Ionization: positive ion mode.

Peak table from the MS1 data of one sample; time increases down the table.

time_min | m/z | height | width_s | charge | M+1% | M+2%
6.35 | 236.999 | 3.8e3 | 7 | - | - | -
6.35 | 306.127 | 2.9e3 | 6 | - | - | -
6.36 | 400.546 | 1.9e4 | 2 | 1 | 7 | -
6.36 | 553.313 | 1.0e4 | 3 | - | - | -
6.36 | 504.339 | 3.2e3 | 3 | - | - | -
6.36 | 554.309 | 2.6e3 | 3 | - | - | -
6.36 | 516.386 | 1.9e4 | 3 | 1 | 26 | -
6.36 | 270.316 | 4.3e3 | 3 | - | - | -
6.36 | 555.293 | 4.3e3 | 6 | 1 | 26 | -
6.36 | 493.542 | 3.0e3 | 3 | - | - | -
6.37 | 399.251 | 1.6e4 | 3 | - | - | -
6.37 | 509.287 | 9.1e3 | 3 | 1 | 25 | -
6.37 | 488.583 | 8.7e3 | 2 | - | - | -
6.37 | 125.085 | 4.4e3 | 2 | - | - | -
6.37 | 234.040 | 3.3e3 | 12 | - | - | -
6.37 | 315.181 | 5.6e3 | 4 | - | - | -
6.37 | 408.292 | 4.6e3 | 3 | - | - | -
6.37 | 255.144 | 4.3e3 | 3 | - | - | -
6.37 | 370.354 | 3.5e3 | 29 | - | - | -
6.37 | 233.190 | 3.3e3 | 4 | - | - | -
6.37 | 282.907 | 3.2e3 | 4 | - | - | -
6.37 | 121.066 | 3.0e3 | 3 | - | - | -
6.37 | 256.954 | 2.7e3 | 8 | - | - | -
6.38 | 271.154 | 1.0e4 | 4 | 1 | 20 | -
6.38 | 384.306 | 1.0e4 | 5 | 1 | 26 | -
6.38 | 465.258 | 7.0e3 | 4 | 1 | 22 | -
6.38 | 405.462 | 6.5e3 | 2 | - | - | -
6.38 | 437.198 | 5.1e3 | 6 | - | - | -
6.38 | 377.208 | 4.4e3 | 3 | - | - | -
6.38 | 449.502 | 4.2e3 | 2 | - | - | -
6.38 | 239.966 | 5.8e3 | 4 | - | - | -
6.38 | 227.127 | 3.7e3 | 5 | - | - | -
6.38 | 121.063 | 3.0e3 | 5 | - | - | -
6.39 | 317.208 | 1.9e4 | 4 | 1 | 19 | -
6.39 | 184.002 | 8.4e3 | 5 | - | - | -
6.39 | 356.279 | 5.8e3 | 4 | - | - | -
6.39 | 337.272 | 4.5e3 | 6 | 1 | 21 | -
6.39 | 231.907 | 4.3e3 | 4 | - | - | -
6.40 | 530.323 | 4.8e3 | 3 | - | - | -
6.40 | 327.247 | 4.2e3 | 5 | - | - | -
6.40 | 165.046 | 3.3e3 | 9 | - | - | -
6.40 | 547.231 | 3.0e3 | 3 | - | - | -
6.40 | 168.024 | 2.7e3 | 5 | - | - | -
6.41 | 413.273 | 2.7e3 | 10 | - | - | -
6.42 | 354.289 | 2.6e3 | 3 | - | - | -
6.42 | 284.330 | 1.4e4 | 3 | - | - | -
6.42 | 572.374 | 3.2e3 | 3 | - | - | -
6.43 | 316.229 | 5.6e3 | 4 | - | - | -
6.43 | 301.607 | 7.9e3 | 3 | 2 | 43 | -
6.43 | 586.240 | 5.0e3 | 4 | - | - | -
6.43 | 470.383 | 3.9e3 | 3 | - | - | -
6.43 | 587.159 | 3.5e3 | 3 | - | - | -
6.43 | 648.212 | 2.7e3 | 3 | - | - | -
6.44 | 278.604 | 8.9e3 | 4 | - | - | -
6.44 | 287.609 | 3.4e3 | 3 | - | - | -
6.44 | 603.232 | 2.9e3 | 3 | - | - | -
6.44 | 310.102 | 2.9e3 | 3 | - | - | -
6.44 | 251.642 | 1.7e4 | 4 | 1 | 21 | -
6.44 | 498.232 | 1.4e4 | 5 | - | - | -
6.44 | 480.817 | 9.9e3 | 2 | - | - | -
6.44 | 536.227 | 7.4e3 | 3 | 1 | 39 | 44
6.44 | 581.247 | 6.1e3 | 3 | - | - | -
6.44 | 810.594 | 4.7e3 | 8 | - | - | -
6.44 | 518.756 | 4.7e3 | 2 | - | - | -
6.44 | 564.258 | 3.4e3 | 3 | - | - | -
6.44 | 809.583 | 3.4e3 | 7 | - | - | -
6.45 | 459.246 | 1.4e4 | 3 | - | - | -
6.45 | 457.205 | 1.2e4 | 3 | - | - | -
6.45 | 308.295 | 1.1e4 | 4 | 1 | 21 | -
6.45 | 725.554 | 7.2e3 | 7 | 1 | 43 | -
6.45 | 448.340 | 5.5e3 | 2 | - | - | -
6.45 | 440.528 | 4.7e3 | 3 | - | - | -
6.45 | 780.547 | 4.3e3 | 8 | - | - | -
6.45 | 959.604 | 3.1e3 | 2 | 1 | 53 | -
6.45 | 548.278 | 2.6e3 | 2 | - | - | -
6.45 | 372.345 | 6.7e3 | 3 | 1 | 26 | -
6.45 | 512.315 | 4.6e3 | 3 | - | - | -
6.45 | 957.551 | 4.1e3 | 3 | 1 | 39 | -
6.45 | 539.776 | 2.6e3 | 2 | - | - | -
6.46 | 422.302 | 1.7e4 | 3 | 1 | 22 | -
6.46 | 426.568 | 1.4e4 | 2 | - | - | -
6.46 | 397.273 | 5.2e3 | 4 | - | - | -
6.46 | 419.249 | 5.1e3 | 4 | - | - | -
6.46 | 323.133 | 4.6e3 | 5 | 2 | 34 | -
6.46 | 757.910 | 2.9e3 | 3 | - | - | -
6.46 | 435.219 | 1.5e4 | 4 | 1 | 20 | -
6.46 | 497.246 | 1.2e4 | 3 | - | - | -
6.46 | 500.808 | 7.0e3 | 3 | - | - | -
6.46 | 497.755 | 5.1e3 | 2 | - | - | -
6.46 | 470.287 | 4.9e3 | 2 | 2 | 69 | -
6.46 | 917.592 | 3.3e3 | 2 | 1 | 55 | -
6.46 | 509.284 | 3.1e3 | 4 | - | - | -
6.46 | 624.294 | 2.8e3 | 3 | - | - | -
6.47 | 955.545 | 1.4e4 | 3 | 1 | 47 | -
6.47 | 289.658 | 8.7e3 | 5 | - | - | -
6.47 | 184.072 | 7.1e3 | 3 | - | - | -
6.47 | 528.362 | 7.0e3 | 3 | 1 | 24 | -
6.47 | 282.652 | 4.1e3 | 2 | - | - | -
6.47 | 331.622 | 3.0e3 | 6 | - | - | -
6.47 | 939.559 | 2.7e3 | 3 | - | - | -
6.47 | 159.946 | 2.6e3 | 5 | - | - | -
6.47 | 715.891 | 2.6e3 | 2 | 2 | 69 | -
6.47 | 629.314 | 2.1e4 | 4 | 1 | 23 | -
6.47 | 541.331 | 1.9e4 | 3 | 1 | 17 | -
6.47 | 417.236 | 1.4e4 | 3 | 1 | 20 | -
6.47 | 322.631 | 1.3e4 | 5 | - | - | -
6.47 | 955.536 | 1.1e4 | 2 | 1 | 60 | -
6.47 | 491.309 | 8.9e3 | 3 | 2 | 66 | -
6.47 | 524.007 | 6.2e3 | 2 | - | - | -
6.47 | 590.328 | 4.9e3 | 5 | - | - | -
6.47 | 395.253 | 4.0e3 | 4 | - | - | -
6.47 | 345.165 | 3.6e3 | 4 | 2 | 42 | -
6.47 | 477.772 | 3.2e3 | 3 | - | - | -
6.47 | 290.638 | 2.6e3 | 3 | - | - | -
6.48 | 477.248 | 1.9e4 | 4 | - | - | -
6.48 | 439.793 | 1.8e4 | 2 | - | - | -
6.48 | 913.531 | 1.5e4 | 2 | 1 | 42 | 28
6.48 | 479.295 | 9.7e3 | 2 | - | - | -
6.48 | 230.638 | 8.8e3 | 2 | 2 | 45 | -
6.48 | 439.896 | 7.7e3 | 2 | - | - | -
6.48 | 251.149 | 7.7e3 | 4 | - | - | -
6.48 | 510.282 | 5.6e3 | 3 | 2 | 59 | -
6.48 | 508.283 | 5.4e3 | 4 | - | - | -
6.48 | 717.944 | 5.1e3 | 3 | 2 | 79 | -
6.48 | 998.588 | 5.0e3 | 2 | 1 | 47 | -
6.48 | 736.914 | 4.8e3 | 3 | 2 | 75 | -
6.48 | 644.260 | 4.8e3 | 3 | - | - | -
6.48 | 496.222 | 4.6e3 | 2 | - | - | -
6.48 | 415.194 | 3.7e3 | 3 | - | - | -
6.48 | 495.220 | 3.3e3 | 3 | - | - | -
6.48 | 271.650 | 3.1e3 | 2 | - | - | -
6.48 | 694.892 | 2.9e3 | 2 | - | - | -
6.48 | 285.297 | 2.8e3 | 3 | - | - | -
6.48 | 612.317 | 2.8e3 | 4 | - | - | -
6.48 | 770.964 | 2.6e3 | 2 | 1 | 57 | -
6.48 | 456.217 | 2.1e4 | 4 | - | - | -
6.48 | 420.285 | 1.5e4 | 3 | - | - | -
6.48 | 474.227 | 1.5e4 | 4 | - | - | -
6.48 | 417.232 | 1.3e4 | 3 | 1 | 22 | -
6.48 | 623.297 | 8.4e3 | 4 | - | - | -
6.48 | 247.630 | 8.1e3 | 5 | 2 | 23 | -
6.48 | 364.262 | 7.8e3 | 4 | 1 | 20 | -
6.48 | 476.746 | 6.4e3 | 3 | - | - | -
6.48 | 314.642 | 5.3e3 | 5 | 2 | 45 | -
6.48 | 518.773 | 5.0e3 | 3 | - | - | -
6.48 | 468.255 | 4.5e3 | 2 | 2 | 60 | -
6.48 | 449.784 | 4.4e3 | 3 | - | - | -
6.48 | 482.587 | 3.7e3 | 2 | - | - | -
6.48 | 645.278 | 3.5e3 | 3 | 1 | 48 | -
6.48 | 290.158 | 2.9e3 | 5 | - | - | -
6.48 | 460.500 | 2.9e3 | 2 | - | - | -
6.48 | 552.315 | 2.9e3 | 2 | - | - | -
6.48 | 730.535 | 2.7e3 | 13 | - | - | -
6.49 | 506.273 | 1.0e4 | 4 | 1 | 41 | -
6.49 | 451.211 | 6.7e3 | 4 | - | - | -
6.49 | 566.310 | 4.1e3 | 4 | - | - | -
6.49 | 784.583 | 3.8e3 | 3 | - | - | -
6.49 | 870.483 | 2.9e3 | 2 | - | - | -
6.49 | 266.601 | 2.8e3 | 3 | - | - | -
6.49 | 539.239 | 1.0e4 | 4 | 1 | 26 | -
6.49 | 513.280 | 6.4e3 | 2 | - | - | -
6.49 | 544.230 | 5.0e3 | 4 | - | - | -
6.50 | 503.326 | 8.4e3 | 2 | - | - | -
6.50 | 530.322 | 7.4e3 | 3 | - | - | -
6.50 | 525.299 | 5.0e3 | 6 | - | - | -
6.51 | 284.295 | 2.0e4 | 4 | - | - | -
6.51 | 321.211 | 1.7e4 | 1 | - | - | -
6.51 | 198.941 | 1.4e4 | 1 | - | - | -
6.51 | 151.034 | 8.5e3 | 11 | - | - | -
6.51 | 77.038 | 4.5e3 | 1 | - | - | -
6.52 | 564.295 | 4.4e3 | 4 | 1 | 26 | -
6.52 | 327.288 | 4.1e3 | 3 | - | - | -
6.52 | 421.234 | 3.8e3 | 8 | - | - | -
6.52 | 301.619 | 3.1e3 | 3 | - | - | -
6.52 | 305.662 | 7.3e3 | 3 | - | - | -
6.52 | 594.351 | 7.1e3 | 3 | 1 | 34 | -
6.52 | 548.371 | 6.8e3 | 3 | 1 | 30 | -
6.52 | 427.305 | 6.8e3 | 8 | - | - | -
6.52 | 562.243 | 3.7e3 | 7 | - | - | -
6.53 | 518.256 | 1.3e4 | 3 | - | - | -
6.53 | 428.336 | 5.5e3 | 19 | 1 | 26 | -
6.53 | 480.534 | 4.3e3 | 2 | - | - | -
6.53 | 303.230 | 3.8e3 | 4 | - | - | -
6.53 | 363.319 | 6.6e3 | 3 | 1 | 27 | -
6.53 | 445.331 | 4.3e3 | 4 | - | - | -
6.53 | 414.355 | 4.0e3 | 4 | 1 | 27 | -
6.54 | 468.308 | 1.1e4 | 5 | 1 | 21 | -
6.54 | 300.991 | 9.0e3 | 5 | 1 | 17 | -
6.54 | 282.903 | 2.6e3 | 2 | - | - | -
6.54 | 510.355 | 1.5e4 | 6 | 1 | 24 | -
6.54 | 406.273 | 1.5e4 | 3 | 1 | 18 | -
6.55 | 301.140 | 6.9e3 | 4 | 1 | 20 | -
6.55 | 508.299 | 3.7e3 | 2 | - | - | -
6.55 | 445.175 | 2.8e3 | 3 | - | - | -
6.55 | 489.282 | 1.5e4 | 3 | 1 | 39 | -
6.55 | 399.176 | 1.1e4 | 3 | - | - | -
6.55 | 272.933 | 4.9e3 | 8 | - | - | -
6.55 | 125.083 | 4.7e3 | 11 | - | - | -
6.55 | 259.150 | 4.5e3 | 3 | - | - | -
6.55 | 355.069 | 2.7e3 | 3 | - | - | -
6.55 | 289.658 | 2.6e3 | 3 | - | - | -
6.56 | 239.969 | 5.1e3 | 3 | - | - | -
6.56 | 371.099 | 3.8e3 | 3 | 1 | 35 | 27
6.56 | 343.283 | 2.7e3 | 4 | - | - | -
6.56 | 411.093 | 1.8e4 | 3 | 1 | 32 | 22
6.56 | 255.942 | 6.6e3 | 2 | - | - | -
6.57 | 452.374 | 1.7e4 | 3 | 1 | 30 | -
6.57 | 184.002 | 7.6e3 | 23 | - | - | -
6.57 | 125.087 | 5.2e3 | 3 | - | - | -
6.57 | 413.269 | 3.5e3 | 6 | - | - | -
6.57 | 621.297 | 2.8e3 | 7 | 1 | 36 | -
6.57 | 232.927 | 3.7e3 | 17 | - | - | -
6.57 | 231.907 | 3.6e3 | 6 | - | - | -
6.58 | 371.764 | 3.5e3 | 7 | - | - | -
6.58 | 218.151 | 3.1e3 | 4 | - | - | -
6.58 | 637.267 | 3.0e3 | 2 | - | - | -
6.58 | 354.283 | 2.8e3 | 10 | - | - | -
6.59 | 255.945 | 6.6e3 | 15 | - | - | -
6.59 | 326.379 | 5.9e3 | 3 | - | - | -
6.59 | 489.360 | 6.9e3 | 36 | - | - | -
6.61 | 252.643 | 8.2e3 | 5 | - | - | -
6.61 | 461.231 | 6.1e3 | 4 | - | - | -
6.61 | 448.316 | 3.1e3 | 4 | - | - | -
6.61 | 414.356 | 1.8e4 | 3 | 1 | 26 | 6
6.61 | 440.410 | 1.4e4 | 3 | 1 | 31 | -
6.61 | 504.276 | 4.6e3 | 2 | - | - | -
6.61 | 824.533 | 3.3e3 | 4 | 1 | 47 | -
6.62 | 243.644 | 7.0e3 | 5 | 2 | 49 | -
6.62 | 565.254 | 4.5e3 | 5 | 1 | 29 | -
6.62 | 229.139 | 4.0e3 | 8 | - | - | -
6.62 | 261.127 | 3.4e3 | 4 | - | - | -
6.62 | 632.216 | 2.6e3 | 3 | 1 | 37 | -
6.62 | 273.667 | 1.7e4 | 4 | 2 | 31 | -
6.62 | 464.703 | 7.1e3 | 3 | - | - | -
6.62 | 501.227 | 4.9e3 | 3 | - | - | -
6.62 | 528.309 | 4.6e3 | 3 | 1 | 28 | -
6.62 | 520.233 | 3.6e3 | 4 | 1 | 45 | 67
6.62 | 310.308 | 3.3e3 | 5 | - | - | -
6.62 | 218.151 | 3.1e3 | 4 | - | - | -
6.62 | 730.542 | 3.1e3 | 3 | - | - | -
6.63 | 292.300 | 8.1e3 | 4 | 1 | 21 | -
6.63 | 482.233 | 6.9e3 | 3 | - | - | -
6.63 | 270.609 | 6.6e3 | 4 | - | - | -
6.63 | 443.247 | 6.2e3 | 4 | - | - | -
6.63 | 483.287 | 5.0e3 | 3 | 2 | 62 | -
6.63 | 310.313 | 3.3e3 | 4 | - | - | -
6.63 | 525.307 | 3.2e3 | 3 | - | - | -
6.63 | 446.300 | 2.7e3 | 4 | - | - | -
6.63 | 530.359 | 1.4e4 | 3 | 1 | 23 | -
6.63 | 371.770 | 3.4e3 | 2 | - | - | -
6.63 | 592.327 | 2.7e3 | 4 | - | - | -
6.64 | 780.515 | 6.5e3 | 3 | - | - | -
6.64 | 413.788 | 2.7e3 | 9 | - | - | -
6.64 | 285.674 | 2.6e3 | 3 | - | - | -
6.64 | 354.280 | 2.7e3 | 4 | - | - | -
6.65 | 632.326 | 3.7e3 | 3 | 1 | 39 | -
6.65 | 450.295 | 1.8e4 | 4 | 1 | 21 | -
6.65 | 253.633 | 1.6e4 | 4 | 2 | 27 | -
6.65 | 490.289 | 1.5e4 | 3 | 1 | 22 | -
6.65 | 463.210 | 7.1e3 | 3 | - | - | -
6.65 | 406.261 | 4.9e3 | 1 | 1 | 29 | -
6.65 | 229.142 | 3.6e3 | 3 | - | - | -
6.65 | 468.527 | 3.1e3 | 2 | - | - | -
6.65 | 368.353 | 2.8e3 | 3 | - | - | -
6.66 | 413.780 | 2.7e3 | 3 | - | - | -
6.67 | 736.486 | 7.0e3 | 3 | 1 | 38 | -
6.67 | 343.286 | 3.5e3 | 10 | - | - | -
6.67 | 297.238 | 2.9e3 | 5 | - | - | -
6.67 | 218.148 | 2.7e3 | 3 | - | - | -
6.67 | 421.235 | 2.6e3 | 4 | - | - | -
6.67 | 125.085 | 5.8e3 | 7 | - | - | -
6.67 | 400.275 | 4.0e3 | 3 | - | - | -
6.67 | 231.907 | 3.3e3 | 4 | - | - | -
6.67 | 766.537 | 2.8e3 | 6 | - | - | -
6.67 | 316.630 | 2.7e3 | 2 | - | - | -
6.68 | 594.303 | 4.6e3 | 3 | - | - | -
6.68 | 272.933 | 4.3e3 | 20 | - | - | -
6.68 | 283.661 | 3.1e3 | 3 | - | - | -
6.68 | 217.104 | 5.3e3 | 4 | - | - | -
6.68 | 594.311 | 5.0e3 | 3 | 1 | 31 | -
6.69 | 255.942 | 5.9e3 | 3 | - | - | -
6.69 | 507.323 | 3.2e3 | 3 | - | - | -
6.69 | 692.458 | 7.3e3 | 4 | 1 | 40 | -
6.69 | 427.304 | 4.8e3 | 20 | - | - | -
6.69 | 472.368 | 3.0e3 | 3 | - | - | -
6.69 | 360.362 | 2.8e3 | 3 | - | - | -
6.70 | 349.295 | 1.9e4 | 3 | - | - | -
6.70 | 151.096 | 8.0e3 | 3 | - | - | -
6.70 | 394.351 | 5.7e3 | 3 | 1 | 26 | -
6.70 | 345.193 | 4.0e3 | 2 | - | - | -
6.70 | 330.250 | 2.8e3 | 3 | - | - | -
6.71 | 343.223 | 6.3e3 | 3 | - | - | -
6.71 | 722.504 | 4.4e3 | 5 | 1 | 44 | -
6.71 | 389.220 | 3.9e3 | 3 | - | - | -
6.71 | 150.100 | 3.6e3 | 7 | - | - | -
6.71 | 366.318 | 2.7e3 | 4 | - | - | -
6.71 | 330.244 | 2.7e3 | 4 | - | - | -
6.71 | 172.112 | 2.7e3 | 3 | - | - | -
6.72 | 252.133 | 4.8e3 | 4 | - | - | -
6.72 | 503.267 | 3.3e3 | 4 | - | - | -
6.72 | 228.233 | 1.6e4 | 3 | - | - | -
6.72 | 464.531 | 1.4e4 | 3 | - | - | -
6.72 | 454.328 | 4.9e3 | 3 | - | - | -
6.72 | 503.259 | 3.1e3 | 3 | - | - | -
6.73 | 245.635 | 5.6e3 | 5 | - | - | -
6.73 | 678.480 | 5.2e3 | 4 | 1 | 38 | -
6.73 | 443.245 | 3.2e3 | 6 | - | - | -
6.73 | 582.363 | 2.7e3 | 2 | - | - | -
6.73 | 648.433 | 7.6e3 | 3 | 1 | 32 | -
6.73 | 261.127 | 3.4e3 | 4 | - | - | -
6.73 | 231.907 | 3.2e3 | 2 | - | - | -
6.73 | 447.216 | 2.8e3 | 4 | - | - | -
6.73 | 807.575 | 2.6e3 | 7 | - | - | -
6.74 | 426.356 | 6.4e3 | 4 | - | - | -
6.74 | 474.294 | 4.9e3 | 4 | 1 | 25 | -
6.74 | 759.570 | 3.0e3 | 24 | - | - | -
6.74 | 490.264 | 2.9e3 | 3 | - | - | -
6.75 | 506.352 | 8.2e3 | 3 | 1 | 34 | -
6.75 | 634.449 | 7.0e3 | 4 | 1 | 34 | -
6.75 | 124.959 | 3.0e3 | 19 | - | - | -
6.76 | 445.338 | 2.8e3 | 5 | - | - | -
6.76 | 282.903 | 2.8e3 | 3 | - | - | -
6.76 | 236.999 | 3.4e3 | 14 | - | - | -
6.76 | 413.788 | 3.0e3 | 7 | - | - | -
6.77 | 185.114 | 6.6e3 | 30 | - | - | -
6.77 | 604.409 | 5.2e3 | 4 | 1 | 37 | -
6.77 | 151.035 | 3.8e3 | 9 | - | - | -
6.77 | 590.425 | 7.3e3 | 5 | 1 | 34 | -
6.77 | 337.100 | 4.0e3 | 4 | 1 | 22 | -
6.78 | 494.320 | 1.2e4 | 7 | 1 | 23 | -
6.78 | 546.399 | 7.7e3 | 5 | 1 | 35 | -
6.78 | 492.343 | 5.7e3 | 4 | - | - | -
6.79 | 229.142 | 4.2e3 | 3 | - | - | -
6.79 | 231.907 | 2.9e3 | 3 | - | - | -
6.79 | 528.278 | 2.7e3 | 3 | 1 | 43 | -
6.79 | 551.353 | 2.6e3 | 6 | 1 | 31 | -
6.79 | 394.272 | 1.1e4 | 3 | 1 | 28 | -
6.79 | 512.308 | 5.9e3 | 4 | 1 | 26 | -
6.79 | 762.591 | 3.7e3 | 17 | - | - | -
6.79 | 421.227 | 3.3e3 | 2 | 1 | 34 | -
6.80 | 394.268 | 1.1e4 | 3 | 1 | 28 | -
6.80 | 536.375 | 1.0e4 | 2 | - | - | -
6.80 | 534.390 | 8.5e3 | 3 | 1 | 27 | -
6.80 | 485.234 | 4.9e3 | 3 | - | - | -
6.80 | 560.382 | 4.8e3 | 5 | 1 | 30 | -
6.80 | 264.644 | 4.6e3 | 3 | 2 | 38 | -
6.80 | 218.151 | 3.4e3 | 9 | - | - | -
6.80 | 536.370 | 1.0e4 | 4 | - | - | -
6.80 | 507.325 | 4.0e3 | 5 | - | - | -
6.80 | 173.132 | 2.9e3 | 4 | - | - | -
6.81 | 502.373 | 4.6e3 | 5 | 1 | 30 | -
6.81 | 504.344 | 3.8e3 | 11 | - | - | -
6.81 | 644.379 | 5.2e3 | 4 | 1 | 35 | -
6.81 | 238.943 | 2.7e3 | 3 | - | - | -
6.82 | 472.398 | 6.8e3 | 3 | 1 | 27 | -
6.82 | 463.300 | 4.4e3 | 4 | - | - | -
6.82 | 282.907 | 2.6e3 | 4 | - | - | -
6.83 | 419.277 | 5.1e3 | 4 | - | - | -
6.83 | 360.361 | 1.4e4 | 3 | 1 | 23 | -
6.83 | 476.313 | 4.3e3 | 5 | - | - | -
6.84 | 375.249 | 5.6e3 | 8 | 1 | 24 | -
6.84 | 229.139 | 4.4e3 | 5 | - | - | -
6.84 | 246.643 | 3.7e3 | 4 | - | - | -
6.84 | 807.572 | 3.2e3 | 2 | - | - | -
6.84 | 445.330 | 2.8e3 | 3 | - | - | -
6.84 | 354.286 | 3.2e3 | 16 | - | - | -
6.84 | 124.958 | 2.9e3 | 8 | - | - | -
6.85 | 474.293 | 1.5e4 | 3 | 1 | 24 | -
6.85 | 245.635 | 1.4e4 | 4 | 2 | 27 | -
6.85 | 447.217 | 6.3e3 | 3 | 1 | 24 | -
6.85 | 255.942 | 5.7e3 | 1 | - | - | -
6.85 | 450.355 | 2.1e4 | 3 | 1 | 27 | -
6.85 | 574.387 | 5.0e3 | 4 | 1 | 34 | -
6.85 | 452.534 | 4.2e3 | 3 | - | - | -
6.85 | 399.256 | 4.0e3 | 4 | - | - | -
6.85 | 313.273 | 3.3e3 | 7 | - | - | -
6.85 | 266.935 | 2.7e3 | 14 | - | - | -
6.86 | 722.514 | 4.8e3 | 4 | 1 | 51 | -
6.86 | 391.281 | 3.4e3 | 3 | 1 | 42 | -
6.86 | 496.375 | 7.3e3 | 3 | - | - | -
6.86 | 324.288 | 3.3e3 | 4 | - | - | -
6.87 | 494.356 | 6.5e3 | 2 | 1 | 24 | -
6.87 | 239.966 | 5.1e3 | 6 | - | - | -
6.87 | 255.945 | 5.1e3 | 2 | - | - | -
6.87 | 218.148 | 3.1e3 | 2 | - | - | -
6.87 | 346.271 | 3.0e3 | 3 | - | - | -
6.87 | 762.597 | 4.1e3 | 3 | - | - | -
6.87 | 166.103 | 2.9e3 | 15 | - | - | -
6.88 | 520.276 | 1.6e4 | 3 | 1 | 23 | -
6.88 | 400.276 | 4.5e3 | 3 | - | - | -
6.88 | 518.255 | 3.6e3 | 3 | - | - | -
6.88 | 520.271 | 1.6e4 | 3 | 1 | 24 | -
6.88 | 477.229 | 1.2e4 | 3 | - | - | -
6.88 | 482.550 | 6.0e3 | 3 | - | - | -
6.88 | 566.272 | 3.7e3 | 3 | - | - | -
6.88 | 588.252 | 2.9e3 | 3 | - | - | -
6.88 | 310.311 | 2.8e3 | 4 | - | - | -
6.88 | 285.241 | 2.7e3 | 4 | - | - | -
6.88 | 445.338 | 2.6e3 | 3 | - | - | -
6.89 | 538.241 | 3.6e3 | 2 | - | - | -
